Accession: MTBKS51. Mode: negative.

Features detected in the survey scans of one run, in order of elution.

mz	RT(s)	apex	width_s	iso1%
722.991	86	9.1e0	3	-
406.021	86	9.1e0	4	-
166.103	86	8.1e0	4	-
199.073	86	6.1e0	4	-
354.996	87	2.5e1	4	-
356.991	87	2.1e1	5	-
441.990	87	1.7e1	6	-
635.140	87	1.3e1	6	-
325.997	87	2.0e1	8	-
764.053	87	1.8e1	5	-
671.082	87	1.3e1	4	-
705.035	88	3.0e1	4	-
719.981	88	1.7e1	2	-
309.073	88	1.4e1	5	-
653.123	88	1.3e1	3	-
309.978	88	3.0e0	5	-
354.064	88	2.9e1	6	-
704.033	88	2.0e1	6	-
708.043	88	5.1e0	5	-
355.000	89	2.3e1	3	-
129.041	89	7.1e0	5	-
237.021	89	4.4e0	5	-
458.924	89	1.8e1	5	-
177.033	89	1.6e1	3	-
759.929	89	7.1e0	5	-
970.187	90	1.4e1	4	-
159.893	90	7.1e0	6	-
183.013	91	1.6e1	5	-
102.953	92	1.1e1	5	-
663.119	92	8.4e0	2	-
128.925	92	3.0e0	3	-
437.054	94	1.9e1	4	-
341.105	94	7.9e0	5	-
360.985	94	7.1e0	3	-
117.925	94	7.1e0	4	-
152.896	95	1.9e1	7	-
164.896	95	6.1e0	4	-
112.985	95	5.1e0	5	-
156.892	95	7.1e0	4	-
154.902	95	5.1e0	6	-
116.929	96	2.7e1	7	-
103.923	96	1.3e1	4	-
111.008	96	8.1e0	2	-
178.980	96	4.8e0	2	-
196.891	96	2.0e0	4	-
123.900	96	2.0e0	5	-
143.861	96	2.0e0	6	-
146.938	97	9.8e0	4	-
247.841	97	9.7e0	7	-
914.251	97	3.0e0	3	-
153.913	97	3.0e0	6	-
438.041	98	2.8e1	6	-
183.016	98	1.1e1	6	-
218.905	98	5.1e0	5	-
114.936	99	3.0e0	4	-
344.110	99	2.0e0	4	-
178.849	100	3.0e0	5	-
565.049	101	2.0e1	4	-
178.985	101	3.0e0	4	-
134.988	101	6.1e0	3	-
151.892	101	5.5e0	5	-
134.874	101	3.0e0	3	-
103.925	102	1.0e1	3	-
177.914	102	6.1e0	3	-
111.010	102	3.0e0	3	-
178.849	102	3.0e0	5	-
115.928	103	4.1e0	7	-
311.884	103	3.0e0	4	-
115.922	104	6.1e0	6	-
279.932	104	3.0e0	5	-
162.892	105	9.1e0	5	-
154.900	105	5.0e0	4	-
134.869	106	4.1e0	5	-
158.940	106	2.0e0	4	-
742.073	106	2.0e0	7	-
229.024	107	9.1e0	4	-
161.890	107	5.1e0	5	-
105.937	107	3.0e0	3	-
173.874	108	8.1e0	7	-
100.074	108	2.0e0	5	-
210.949	108	2.0e0	4	-
540.058	109	1.1e1	4	-
102.057	110	1.0e1	5	-
937.326	110	7.1e0	3	-
629.201	111	1.2e1	3	-
101.939	111	5.1e0	5	-
1242.412	111	5.1e0	3	-
358.977	112	1.3e1	5	-
359.991	113	1.0e1	3	-
183.018	113	1.5e1	6	-
649.098	114	2.1e1	5	-
709.105	114	1.3e1	3	-
766.230	114	6.1e0	5	-
117.017	114	9.1e0	3	-
146.938	116	7.1e0	7	-
629.172	117	1.3e1	6	-
773.228	117	1.3e1	5	-
162.982	119	9.2e0	5	-
262.855	119	5.1e0	10	-
1241.341	120	1.3e1	4	-
103.920	120	9.2e0	6	-
1549.521	120	6.1e0	4	-
1386.432	121	1.7e1	5	-
183.015	121	1.9e1	10	-
1007.270	121	1.8e1	4	-
162.054	122	1.5e1	4	-
1160.347	122	1.6e1	4	-
927.261	122	9.1e0	5	-
1691.494	123	1.0e1	4	-
1313.900	123	2.3e1	5	-
161.047	124	2.5e1	6	-
145.926	124	6.1e0	10	-
1079.819	124	2.9e1	5	83
1467.439	124	1.0e1	5	-
443.006	125	7.1e0	3	-
1282.344	125	4.1e0	5	-
646.182	126	2.3e1	4	-
1151.321	126	9.1e0	5	-
1191.374	126	8.1e0	6	-
117.932	126	6.1e0	4	-
1621.484	126	4.1e0	3	-
1232.865	126	2.9e1	5	45
1385.436	126	2.6e1	7	-
1232.386	126	2.5e1	3	112
1152.345	126	8.1e0	5	-
1258.847	126	3.0e0	4	-
206.968	127	1.4e1	3	-
1304.888	127	8.1e0	2	-
926.278	128	9.1e0	4	-
1538.498	128	4.6e0	5	-
1538.974	129	1.1e1	5	-
113.025	129	1.1e1	6	-
1304.354	129	6.1e0	3	-
1611.435	129	3.0e0	4	-
565.059	130	1.3e1	7	-
429.982	130	3.0e0	4	-
178.979	130	1.0e1	5	-
156.888	131	5.1e0	5	-
152.904	131	1.1e1	4	-
1079.328	131	7.9e0	4	-
779.212	131	4.1e0	6	-
115.919	133	8.7e0	8	-
173.873	133	8.1e0	7	-
613.138	133	5.1e0	6	-
367.079	133	4.1e0	3	-
132.869	133	4.1e0	3	-
620.009	134	8.1e0	5	-
262.857	134	7.1e0	5	-
1014.310	134	5.1e0	3	-
103.922	134	8.2e0	4	-
103.919	135	1.3e1	4	-
643.204	135	1.0e1	3	-
146.936	135	6.1e0	3	-
1474.492	135	4.7e0	3	-
119.037	135	2.0e0	4	-
134.862	135	7.1e0	5	-
684.167	135	5.1e0	3	-
1400.482	136	4.1e0	5	-
461.975	136	2.0e0	4	-
152.897	137	8.1e0	6	-
643.120	138	3.0e1	4	-
145.931	138	1.1e1	4	-
1086.358	138	5.1e0	4	-
103.916	139	1.1e1	5	-
162.895	139	1.0e1	4	-
637.046	139	4.1e0	5	-
379.010	139	4.1e0	4	-
1239.895	140	6.1e0	6	-
578.060	140	4.1e0	5	-
113.028	140	1.0e1	4	-
173.869	140	8.1e0	7	-
134.983	140	5.1e0	3	-
229.017	141	4.1e0	3	-
511.116	141	3.0e0	4	-
118.992	142	7.7e0	9	-
402.003	142	8.1e0	5	-
115.921	143	1.0e1	4	-
145.929	143	8.1e0	7	-
857.256	143	2.0e0	3	-
113.022	144	8.1e0	9	-
162.985	144	8.1e0	3	-
655.111	144	2.0e0	5	-
513.180	145	3.8e0	4	-
173.875	145	1.4e1	5	-
367.072	145	1.2e1	3	-
612.146	145	7.0e0	4	-
134.036	145	2.0e0	3	-
506.125	146	9.1e0	3	-
119.047	146	8.1e0	4	-
145.936	146	6.5e0	3	-
273.118	146	4.1e0	3	-
696.125	146	2.0e0	5	-
156.889	146	7.8e0	3	-
100.934	147	4.1e0	5	-
148.897	147	2.0e0	3	-
178.978	147	8.1e0	5	-
401.988	148	2.7e1	3	-
356.986	148	1.6e1	4	-
161.045	148	1.3e1	14	-
115.917	148	1.0e1	5	-
134.987	148	9.1e0	5	-
103.916	148	8.4e0	5	-
540.056	148	4.1e0	5	-
102.945	149	1.6e1	3	-
352.856	149	5.4e0	4	-
190.877	149	4.1e0	5	-
541.026	149	3.2e0	5	-
128.928	149	3.0e0	5	-
178.982	150	7.7e0	4	-
174.881	150	7.4e0	4	-
1174.852	150	2.0e0	5	-
620.018	150	6.1e0	4	-
188.857	150	3.0e0	5	-
118.995	151	6.1e0	6	-
223.062	151	5.1e0	4	-
162.990	151	5.1e0	5	-
115.922	152	1.2e1	5	-
438.964	153	6.1e0	3	-
341.089	154	2.9e1	4	-
103.054	154	1.4e1	3	-
562.915	154	3.0e0	4	-
183.014	154	2.0e1	7	-
103.922	154	1.1e1	8	-
229.019	154	6.1e0	8	-
481.039	155	8.1e0	3	-
162.983	155	9.1e0	3	-
164.896	157	3.0e0	3	-
105.936	158	5.1e0	4	-
146.936	158	1.1e1	9	-
115.917	159	1.2e1	4	-
114.055	159	2.1e1	3	-
162.987	159	9.1e0	3	-
119.001	159	3.0e0	4	-
611.146	160	1.0e1	3	-
174.879	160	7.8e0	4	-
437.015	160	2.0e0	5	-
100.933	160	7.1e0	7	-
115.036	160	4.1e0	5	-
161.053	161	7.1e0	5	-
101.019	161	7.1e0	3	-
646.197	161	1.9e1	2	-
657.207	161	8.1e0	5	-
145.930	161	7.1e0	4	-
134.985	162	1.1e1	14	-
158.944	162	5.1e0	4	-
190.926	163	7.1e0	5	-
160.894	163	5.6e0	4	-
429.800	163	4.1e0	3	-
401.796	163	2.0e0	4	-
162.981	164	9.1e0	4	-
164.895	164	4.1e0	4	-
233.898	164	3.0e0	4	-
145.933	165	1.0e1	5	-
206.974	165	1.3e1	3	-
100.934	165	8.1e0	5	-
117.931	166	8.1e0	3	-
138.054	166	2.0e1	4	-
279.953	166	1.2e1	4	-
156.897	166	5.1e0	4	-
128.926	166	4.7e0	5	-
119.000	166	4.1e0	6	-
103.920	167	1.5e1	11	-
174.878	167	5.6e0	7	-
114.952	167	3.0e0	3	-
218.870	168	8.1e0	6	-
376.041	168	7.1e0	3	-
162.901	168	6.1e0	5	-
183.013	168	1.7e1	3	-
833.283	168	3.0e0	3	-
219.077	169	3.0e0	4	-
112.987	170	5.1e0	4	-
101.939	170	4.1e0	4	-
147.898	170	3.0e0	6	-
593.142	170	3.0e0	3	-
173.873	170	6.1e0	7	-
104.930	170	4.1e0	4	-
178.982	171	9.1e0	5	-
768.167	171	1.3e1	4	-
115.920	171	1.1e1	4	-
152.895	171	6.1e0	4	-
792.075	172	5.1e0	4	-
306.071	172	5.1e0	4	-
731.906	172	2.0e0	5	-
113.024	173	3.0e0	6	-
611.143	174	7.1e0	6	-
172.877	174	4.1e0	5	-
536.691	174	2.0e0	4	-
162.987	175	1.2e1	3	-
146.943	175	1.1e1	6	-
123.904	176	2.0e0	5	-
586.073	176	9.1e0	4	-
612.161	176	3.0e0	3	-
118.949	176	3.0e0	6	-
112.982	177	6.1e0	7	-
146.894	177	5.7e0	5	-
568.094	177	1.6e1	4	-
1013.180	177	7.1e0	4	-
156.901	177	6.1e0	4	-
178.842	177	4.1e0	3	-
115.922	178	7.3e0	2	-
118.996	178	4.1e0	3	-
175.869	178	2.0e0	5	-
271.864	179	3.0e0	3	-
768.163	179	5.1e0	4	-
114.951	179	3.0e0	8	-
283.907	180	2.0e0	4	-
1153.393	181	2.0e1	3	-
517.148	181	1.2e1	6	-
162.893	182	7.1e0	3	-
128.925	182	3.0e0	2	-
183.010	182	1.5e1	4	-
742.023	182	4.1e0	4	-
123.909	183	3.0e0	6	-
165.894	183	3.0e0	3	-
496.733	183	3.0e0	4	-
449.163	183	3.0e0	5	-
360.009	183	2.0e0	6	-
145.931	184	1.0e1	6	-
102.948	184	2.2e1	29	-
134.989	184	1.3e1	8	-
103.922	185	1.7e1	9	-
112.985	185	6.1e0	4	-
162.989	185	1.1e1	3	-
159.892	185	6.1e0	4	-
146.887	185	5.1e0	5	-
164.890	185	4.1e0	6	-
178.978	186	8.7e0	4	-
118.992	186	7.1e0	8	-
306.078	187	1.4e1	6	-
183.013	187	1.1e1	5	-
152.900	188	1.2e1	6	-
390.136	188	1.2e1	3	-
445.142	189	3.0e0	4	-
115.923	190	6.1e0	7	-
101.936	191	5.1e0	13	-
609.089	191	5.1e0	4	-
359.095	192	1.1e1	3	-
1297.473	192	5.1e0	4	-
373.036	192	2.1e1	3	-
152.012	193	3.1e1	4	-
183.017	193	1.7e1	6	-
191.036	194	2.2e1	4	-
128.933	194	4.1e0	4	-
156.888	194	4.1e0	3	-
179.049	194	1.3e1	3	-
178.839	195	4.1e0	4	-
173.870	195	8.3e0	10	-
209.044	196	2.5e1	4	-
486.061	196	6.1e0	3	-
679.235	196	4.1e0	5	-
146.940	198	1.2e1	4	-
156.952	198	3.0e0	7	-
112.982	198	6.3e0	4	-
785.187	198	5.1e0	5	-
1005.348	198	5.1e0	3	-
912.088	198	4.1e0	5	-
1473.551	198	3.0e0	4	-
103.920	199	1.1e1	6	-
640.199	199	3.0e0	5	-
206.973	200	1.4e1	3	-
582.183	201	6.1e0	4	-
306.067	201	5.1e0	5	-
178.978	201	1.0e1	6	-
229.027	203	4.1e0	4	-
209.046	203	2.1e1	5	-
226.877	204	2.2e1	5	-
115.919	204	1.7e1	8	-
241.002	204	1.1e1	3	-
179.882	204	1.0e1	3	-
196.890	204	7.9e0	4	-
695.926	204	1.2e1	3	-
551.004	204	8.1e0	5	-
541.973	205	2.2e1	4	-
311.924	205	1.8e1	3	-
504.975	205	1.1e1	3	-
689.078	205	7.1e0	4	-
499.965	205	3.0e1	3	-
567.023	206	9.1e0	4	-
145.933	209	6.7e0	7	-
146.939	211	1.5e1	4	-
104.926	212	3.0e0	4	-
134.984	212	1.0e1	7	-
162.980	212	9.7e0	3	-
625.139	213	7.2e0	3	-
103.919	213	1.3e1	6	-
134.871	214	5.6e0	6	-
117.931	215	8.7e0	11	-
1376.474	215	4.1e0	5	-
496.057	215	1.7e1	4	-
103.923	215	1.3e1	5	-
175.063	215	7.1e0	8	-
112.987	216	7.1e0	5	-
747.231	216	7.0e0	5	-
100.929	216	4.4e0	4	-
565.045	216	5.1e0	4	-
115.917	218	1.4e1	5	-
190.879	218	8.1e0	4	-
1133.273	219	8.1e0	4	-
206.973	219	1.7e1	6	-
146.939	219	1.3e1	9	-
